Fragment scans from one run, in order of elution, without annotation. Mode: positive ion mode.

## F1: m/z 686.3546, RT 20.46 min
184.0724	100
149.0442	19
361.0250	15
359.0270	14
225.0421	10
343.0146	10
341.0169	10
221.0826	9
360.0299	9
285.0078	8

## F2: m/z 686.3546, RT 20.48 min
669.4138	100
431.1062	98
429.1777	49
430.1459	35
668.4355	27
546.4260	25
184.0646	23
355.1802	16
357.1393	14
343.0880	12

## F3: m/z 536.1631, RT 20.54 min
299.0608	100
281.0502	73
149.0443	54
415.0353	44
344.9752	24
359.0274	16
184.0725	15
167.0548	12
221.0833	11
341.0172	10

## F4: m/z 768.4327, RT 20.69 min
100.1119	100
669.3292	98
613.2665	83
369.1813	39
557.2040	21
313.1180	7
184.0721	6

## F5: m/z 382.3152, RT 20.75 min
103.0529	100
175.0457	70
364.2802	64
337.2050	33
365.2299	25
322.2611	10
346.2410	9
347.3910	8
338.2070	4
319.2446	4

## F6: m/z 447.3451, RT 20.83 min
431.0729	100
289.1700	75
141.0373	53
429.3853	27
307.2128	23
387.3501	7
343.0301	5
342.1410	5
384.2231	5
148.9988	4

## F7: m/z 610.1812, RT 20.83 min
355.0684	100
184.0724	75
285.0084	30
221.0834	28
299.0606	20
149.0442	16
185.0762	16
281.0501	14
239.0936	14
400.9832	12

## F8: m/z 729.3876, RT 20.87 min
671.4357	100
670.3960	53
711.5530	29
546.3597	20
631.6292	19
712.6810	14
672.9969	13
653.3123	13
669.1571	13
547.4534	12

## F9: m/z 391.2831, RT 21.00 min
279.1251	100
148.9643	90
113.1063	30
167.0158	19
261.1090	18
373.2538	12
71.0982	12
260.2365	3

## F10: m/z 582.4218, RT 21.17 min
526.1734	100
564.3393	67
524.3732	67
565.4329	28
441.3918	27
519.3755	24
525.2187	14
537.4281	13
527.2320	13
283.1993	8

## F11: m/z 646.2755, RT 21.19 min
602.4323	100
628.3148	83
506.3442	75
225.9866	67
505.3954	33
629.3718	21
305.8727	15
346.0588	14
587.3258	13
601.3881	10

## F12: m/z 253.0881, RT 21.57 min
235.1861	100
210.9798	71
195.0517	30
217.1807	18
207.1924	14
197.0725	8
192.9703	7
169.1252	7
236.1018	6
179.2054	6

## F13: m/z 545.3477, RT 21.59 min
487.3299	100
527.5085	90
482.3857	37
500.4233	37
528.4288	31
485.2481	18
486.3656	14
464.5014	12
229.1389	10
447.4186	10

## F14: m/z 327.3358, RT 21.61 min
98.9839	100
174.9913	13
233.0353	11
153.0693	5
251.0459	4
243.0033	3

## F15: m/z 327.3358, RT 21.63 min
250.9772	100
309.2731	17
174.9981	10
267.2202	10
253.2369	7
310.2587	6
285.2443	5
282.3283	4
252.1096	3
197.2120	3

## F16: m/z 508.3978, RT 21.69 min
445.3192	100
463.3346	29
307.1317	23
367.3215	12
490.3452	7
448.3097	3

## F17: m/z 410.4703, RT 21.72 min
410.4692	100
216.9273	30
392.2597	8
393.2612	6
365.2382	5
350.2648	3
369.1337	1
123.0618	1
347.2455	1
336.0820	1

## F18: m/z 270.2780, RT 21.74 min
252.1830	100
253.1544	51
158.1615	20
234.2491	11
228.2026	6
193.1872	5
156.0784	4
225.2563	4
209.0692	4
254.2243	4

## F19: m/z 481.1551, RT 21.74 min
229.0283	100
211.0177	97
274.9891	53
99.0260	21
481.1548	15
215.0819	13
112.9995	11
425.0920	9
181.0073	6
117.0365	5

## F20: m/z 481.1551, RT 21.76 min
274.9313	100
425.1000	87
229.0098	63
210.9350	28
369.2129	10
463.3381	9
309.0547	9
435.3662	6
387.2255	5
436.3236	4

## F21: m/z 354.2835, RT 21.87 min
103.0461	100
175.0778	71
337.2060	36
336.3593	14
313.1193	10
295.1528	9
267.0141	7
309.2245	4

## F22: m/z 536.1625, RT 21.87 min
299.0605	100
281.0500	75
149.0442	57
415.0349	45
344.9748	23
359.0272	17
167.0545	13
221.0833	11
223.0623	10
341.0164	9

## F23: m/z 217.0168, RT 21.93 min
157.0750	100
199.0665	86
173.0202	75
176.0406	70
155.0310	52
158.0139	23
175.0802	21
161.1453	13
111.0838	8
200.0542	7

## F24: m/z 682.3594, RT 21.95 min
637.3545	100
664.3763	13
497.4782	11
619.5757	9
184.0076	4
618.8342	4
601.7037	4

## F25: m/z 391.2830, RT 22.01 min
279.0452	100
148.9304	97
113.0573	32
260.9483	25
166.9292	24
373.3079	12
279.7592	5
374.2897	3

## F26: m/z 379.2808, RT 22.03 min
361.2589	100
362.1468	24
319.1479	17
334.3402	15
337.0683	13
333.2188	12
338.1551	11
267.2411	10
321.2044	10
343.2570	9

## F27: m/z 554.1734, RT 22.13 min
537.4688	100
509.3614	48
536.4414	26
491.4008	22
535.4290	14
371.1259	12
494.3679	7
473.4661	7
508.4383	5
413.3578	4

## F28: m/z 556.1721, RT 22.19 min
538.3796	100
539.3854	59
493.4479	50
511.4201	28
537.2827	20
475.4259	16
492.5667	15
510.6157	15
311.2590	13
372.8979	12

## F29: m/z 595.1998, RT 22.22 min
577.5384	100
535.3951	63
576.4967	48
454.5300	38
537.4468	34
497.4296	24
550.3673	22
578.8295	20
449.4684	16
488.1721	15

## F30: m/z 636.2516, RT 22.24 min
591.5139	100
370.9779	65
618.4685	58
184.0492	26
524.4785	24
617.5376	22
353.1096	21
619.5518	18
579.3123	16
495.3541	16

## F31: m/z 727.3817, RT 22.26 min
629.5957	100
669.5067	86
709.5609	70
668.5803	34
607.6764	32
667.5714	31
708.4242	20
219.1472	18
645.4646	17
362.1802	17

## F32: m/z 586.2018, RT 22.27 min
375.1208	100
373.1012	86
374.0898	56
523.2004	26
372.1509	17
371.2354	9
357.1036	6
541.3119	4
359.0664	4
225.0733	3

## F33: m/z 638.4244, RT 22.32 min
100.1117	100
582.2419	88
526.1813	35
184.0721	27
581.2397	10
525.1689	7
393.0822	6
394.0905	5
470.1196	5
101.1152	5

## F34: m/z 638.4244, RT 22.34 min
582.2912	100
593.5234	16
620.4573	13
581.3326	12
497.4471	9
638.4207	9
453.4085	8
575.4716	6
580.7201	5
583.2699	4

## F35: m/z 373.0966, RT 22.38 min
287.0054	100
357.0663	65
285.0084	26
283.2623	22
286.0088	15
106.0857	12
268.9959	12
197.0391	6
284.2647	5
270.9745	5

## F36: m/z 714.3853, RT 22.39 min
369.1811	100
313.1187	58
557.2038	58
613.2661	52
181.0252	38
283.1082	20
669.3287	13
184.0722	12
245.0926	11
227.0458	8

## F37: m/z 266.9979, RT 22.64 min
266.9980	100
169.0851	2
249.1819	2
250.9655	1
98.9837	1
109.1006	1
116.9680	1
123.0797	1
239.1995	1
251.9736	1

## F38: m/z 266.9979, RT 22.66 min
249.1734	100
211.1056	17
248.2896	16
231.1926	14
169.1577	12
123.1160	12
221.2671	12
225.0710	12
239.2251	10
209.1996	8

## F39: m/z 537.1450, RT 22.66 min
184.0723	100
104.1066	31
149.0441	24
301.0577	23
299.0604	19
283.0471	17
281.0499	16
419.8508	12
346.9726	11
300.0607	9

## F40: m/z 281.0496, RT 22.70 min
263.1959	100
245.2467	21
221.0906	13
264.2297	8
253.2831	6
239.1841	5
246.2576	5
207.0453	4
235.2316	4
223.0480	4

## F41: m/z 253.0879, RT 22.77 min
235.0966	100
210.9417	65
194.9847	44
217.0803	20
207.0999	19
193.0418	16
197.1499	9
141.0060	7
95.0258	7
169.0363	7

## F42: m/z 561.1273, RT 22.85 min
543.3469	100
542.5351	36
379.2399	31
501.3600	31
503.3083	25
544.4804	21
515.3745	18
498.4441	12
525.3372	11
516.4314	11

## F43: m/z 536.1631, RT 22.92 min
299.0606	100
281.0501	70
149.0443	52
415.0349	44
344.9751	22
359.0273	15
167.0547	13
221.0834	12
341.0164	10
223.0624	10

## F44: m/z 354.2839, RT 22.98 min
103.0468	100
175.0717	77
337.2001	37
336.3610	12
267.0302	10
309.1837	5

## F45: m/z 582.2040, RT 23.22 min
371.1111	100
519.3227	23
526.2537	12
537.5704	9
564.4495	8
355.1058	7
565.5275	5
536.7592	5
223.0593	5
372.0454	4

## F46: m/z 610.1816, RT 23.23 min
355.0682	100
285.0083	31
221.0833	26
299.0605	20
149.0440	17
281.0499	14
239.0937	13
400.9829	12
415.0344	9
184.0722	8

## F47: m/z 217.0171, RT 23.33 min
173.0807	100
176.0033	93
199.0326	90
157.1231	74
155.0735	70
199.9560	23
158.0074	21
155.8660	16
185.2007	12
174.8876	11

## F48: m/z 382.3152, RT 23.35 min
103.0464	100
364.2007	75
174.9975	72
341.0577	52
337.2344	44
322.2498	29
365.2578	23
326.1424	10
336.4155	8
319.0564	7

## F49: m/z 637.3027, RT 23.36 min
353.1864	100
581.2249	95
581.3007	59
525.1705	52
393.0849	22
165.0304	16
525.2360	16
184.0726	12
297.1241	12
337.0224	11

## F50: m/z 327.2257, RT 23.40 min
250.9950	100
309.2179	20
175.0437	12
267.1803	10
310.2475	6
285.2783	5
252.0617	4
282.3058	4
253.2904	4
281.3428	3

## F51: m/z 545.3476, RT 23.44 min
527.3347	100
500.4426	32
487.3128	29
486.5176	22
528.3109	19
509.5072	15
464.0956	15
485.4121	12
345.1021	10
427.3135	9

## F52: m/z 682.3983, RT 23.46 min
637.3394	100
581.2780	50
353.1865	28
525.2151	7

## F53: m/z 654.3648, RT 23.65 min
637.3795	100
636.3525	26
591.5630	18
469.4882	13
609.6358	5
567.3267	5
341.3121	4
608.7984	4
573.4957	4

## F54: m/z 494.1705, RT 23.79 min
449.4397	100
476.4186	71
431.3627	42
475.5812	39
477.3184	20
448.5252	11
436.4560	9
445.2198	9
293.1887	8
184.1724	8

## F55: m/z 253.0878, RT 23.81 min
235.1546	100
210.9807	63
194.9722	55
217.1879	26
193.1261	17
207.1814	16
235.8828	9
225.2643	6
151.1542	6
197.1393	5

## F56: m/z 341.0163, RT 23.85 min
324.9617	100
323.2249	93
281.2152	86
326.0367	59
299.2289	47
322.2665	39
285.2092	27
267.1771	22
295.2615	17
296.3366	16

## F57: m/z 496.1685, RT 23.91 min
478.3908	100
184.0344	26
451.3688	19
479.4218	16
433.3906	10
355.3292	6
477.4279	6
104.1105	5

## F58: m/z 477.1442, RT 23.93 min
460.2240	100
459.3050	81
370.2064	21
417.3613	10
341.3608	7
369.4575	7
432.2712	7
421.2979	7
296.1918	6
414.3262	5

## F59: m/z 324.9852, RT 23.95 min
307.2279	100
306.2230	15
279.2565	13
289.2657	11
308.2920	9
223.1692	8
280.2433	7
237.2088	6
267.1920	6
265.0125	6

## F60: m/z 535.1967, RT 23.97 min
517.3721	100
516.5806	26
518.3034	25
475.3359	20
490.3598	18
499.3428	17
489.3853	13
477.4587	10
394.3000	10
341.0724	9

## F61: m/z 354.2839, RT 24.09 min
103.0539	100
175.0221	74
337.2277	34
266.9319	12
336.3036	11
309.1915	5

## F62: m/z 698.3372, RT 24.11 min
597.2164	100
653.2784	70
541.1542	37
184.0724	14
329.0975	6
385.1570	4
485.0931	4
409.0601	4

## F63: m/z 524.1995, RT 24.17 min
447.1079	100
506.3692	47
183.9848	13
446.3556	8
479.3517	6
507.1793	4

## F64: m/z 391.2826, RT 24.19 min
279.1041	100
148.9840	97
113.0974	34
261.0989	23
166.9681	17
71.1058	12
373.3654	11
260.2817	5

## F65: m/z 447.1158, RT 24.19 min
361.0244	100
343.0143	55
149.0441	26
359.0269	23
360.0299	15
151.0410	12
341.0135	10
149.0212	7
431.0904	7
340.2313	5

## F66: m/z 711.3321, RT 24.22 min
613.5291	100
693.5342	65
526.5210	47
675.2667	43
624.3788	42
692.7377	41
666.3903	39
694.4305	35
409.3484	33
627.2504	28

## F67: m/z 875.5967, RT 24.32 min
817.5226	100
857.6569	34
690.6321	32
761.5677	16
858.6377	12
788.5640	11
843.5933	8
576.5161	6
839.6923	6
813.8704	5

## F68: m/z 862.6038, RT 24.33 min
207.9969	100
184.0722	60
655.5608	24
120.9655	21
677.5445	21
775.5235	14
219.1736	9
336.1878	6
341.3009	5
488.9398	4

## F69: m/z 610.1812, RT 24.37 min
355.0682	100
285.0084	40
221.0834	31
299.0605	24
149.0441	20
281.0498	18
239.0936	15
400.9836	13
415.0354	9
184.0724	9

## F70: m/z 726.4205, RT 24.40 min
369.1808	100
447.1662	22
184.0717	11
133.0853	5
653.3317	5
662.6235	4
172.0923	4
400.2466	4
463.7856	4
695.1022	3

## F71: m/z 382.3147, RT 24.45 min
103.0365	100
175.0183	52
364.2805	36
337.3201	26
365.2148	19
346.3343	8
347.2713	7
322.1950	5
323.2021	5
340.2162	4

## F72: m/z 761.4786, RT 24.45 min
184.0725	100
185.0760	12
191.1422	12
151.0747	3
207.1375	3

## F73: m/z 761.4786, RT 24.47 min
716.5199	100
698.4082	83
184.0100	31
576.5800	17
660.3527	13
548.1379	12
505.7974	9
743.4366	9
207.0396	8
410.2361	7

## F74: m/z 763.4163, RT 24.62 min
578.5466	100
183.9768	17
745.5623	12
718.4473	12
577.6396	12
700.4869	6
744.6797	4
704.5732	3
717.3008	3

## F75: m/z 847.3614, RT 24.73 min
184.0723	100
195.0350	54
116.9675	43
209.0504	30
717.2536	20
185.0758	9
369.1826	6
651.0204	3
795.7946	3
645.0073	3

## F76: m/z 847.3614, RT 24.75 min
653.4028	100
194.9952	33
369.2278	27
829.5522	26
815.4116	25
208.9789	18
729.5673	16
662.6849	15
797.7025	14
717.2563	11

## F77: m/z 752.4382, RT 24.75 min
369.1813	100
184.0723	37
100.1116	30
447.1689	22
621.3023	9
181.0259	9
353.1820	5
504.2436	5
203.9796	4
231.0846	4

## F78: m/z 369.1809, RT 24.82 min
281.0501	100
181.0401	81
351.2774	66
309.2596	61
327.0929	38
352.3321	24
147.1139	12
295.2759	12
310.3373	11
324.2238	11

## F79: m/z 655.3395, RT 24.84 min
370.1649	100
371.1843	77
369.1980	53
599.3649	41
638.3466	30
449.1711	27
448.1619	26
637.5077	19
592.5739	11
470.4168	10

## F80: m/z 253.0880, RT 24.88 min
235.1553	100
211.0089	86
195.0201	66
217.1761	17
193.0806	16
207.1955	12
151.1769	11
225.1805	9
177.2063	7
179.1578	7

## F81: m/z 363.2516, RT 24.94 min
247.0844	100
99.0875	28
345.3173	28
148.9756	23
265.1587	15
307.2612	8
303.1669	5
346.2430	5
305.2739	4

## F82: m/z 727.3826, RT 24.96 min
669.4669	100
670.4774	62
710.5925	56
630.5757	53
543.5558	20
655.4736	19
545.5204	17
683.4984	15
654.5438	15
608.5822	13

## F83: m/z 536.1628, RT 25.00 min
299.0605	100
281.0500	73
149.0442	55
415.0350	45
344.9749	22
359.0271	15
167.0546	13
221.0831	11
223.0624	10
341.0165	9

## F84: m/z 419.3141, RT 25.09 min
275.1075	100
127.0477	57
293.1557	52
401.2831	43
149.0525	20
402.2113	17
265.2574	12
363.2307	9
356.2372	7
361.3289	7

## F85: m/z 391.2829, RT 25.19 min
279.0925	100
148.9457	84
113.0509	34
260.9271	25
166.9509	24
373.3198	9

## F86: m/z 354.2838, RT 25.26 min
103.0054	100
175.0742	77
337.2256	35
336.3870	12
266.9891	8
309.2626	5

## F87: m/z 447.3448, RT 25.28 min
431.1135	100
289.1396	91
141.0396	74
307.2336	44
429.3195	33
430.2232	15
288.3587	7
149.0550	7
166.9833	5
384.3281	5

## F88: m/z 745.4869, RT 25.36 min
191.1421	100
184.0722	28
135.0800	14
149.0952	6

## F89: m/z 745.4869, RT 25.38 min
700.3573	100
644.3193	91
191.0254	64
532.1908	35
588.2040	34
727.4392	22
647.5959	17
410.1948	16
686.6090	12
604.5873	10

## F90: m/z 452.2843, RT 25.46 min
407.2506	100
434.3452	53
435.3387	31
389.2148	16
392.3868	10
258.3020	8
395.9332	6
279.1795	6
416.7426	4
190.9994	4

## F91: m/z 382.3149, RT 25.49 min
103.0347	100
175.0647	47
364.3664	43
337.2619	35
365.4215	20
347.3198	8
346.3556	7
322.1783	6
324.4007	5
338.3592	4

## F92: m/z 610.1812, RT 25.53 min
285.0083	100
355.0681	100
221.0830	58
149.0441	46
299.0603	44
281.0497	31
239.0935	31
400.9828	30
344.9749	18
418.9936	17

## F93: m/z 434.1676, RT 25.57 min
385.1556	100
416.9948	33
237.0694	31

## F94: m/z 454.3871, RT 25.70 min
135.0086	100
391.2514	67
409.2339	42
437.3884	21
436.3083	17
95.0768	6
419.4320	4
107.0880	3

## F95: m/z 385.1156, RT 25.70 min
163.0597	100
324.3246	38
181.0701	28
299.0603	23
281.0497	17
149.0441	14
237.0780	6
297.0440	4
103.0749	4

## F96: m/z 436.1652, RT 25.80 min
387.1048	100
391.2968	76
419.1717	27
239.0395	20
418.5053	19
237.0348	15
417.3296	8
387.7221	7
386.3733	6
238.0095	5

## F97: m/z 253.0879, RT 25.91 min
235.1767	100
210.9971	64
195.0021	55
193.1031	17
217.1222	15
207.2244	13
168.9982	10
197.1207	5
155.0255	5
177.1243	5

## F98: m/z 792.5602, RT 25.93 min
184.0723	100
607.5538	26
191.1422	20
509.1994	10
465.2310	9
185.0753	9
192.1463	8
651.4603	7
341.3040	5
95.0863	4

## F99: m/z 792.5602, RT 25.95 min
607.6243	100
606.6797	18
605.6310	14
774.5725	11
716.4069	11
651.5438	10
761.6306	9
699.5223	4
608.3806	4
756.6595	3

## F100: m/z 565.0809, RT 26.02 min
371.0217	100
547.4988	33
546.4509	30
506.7247	9
548.4344	8
520.4333	7
477.3951	7
519.4745	6
434.3080	6
428.9035	6

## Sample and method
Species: Mus musculus
MS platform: LTQ Orbitrap Velos Pro
Preparation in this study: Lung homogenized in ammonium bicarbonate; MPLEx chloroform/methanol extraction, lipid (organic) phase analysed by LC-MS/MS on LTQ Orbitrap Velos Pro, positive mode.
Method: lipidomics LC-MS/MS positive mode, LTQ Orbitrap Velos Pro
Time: 2 days
Material: lung
Dataset: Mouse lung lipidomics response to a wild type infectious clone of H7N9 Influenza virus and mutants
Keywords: omics, lipidomics, H7N9
Repository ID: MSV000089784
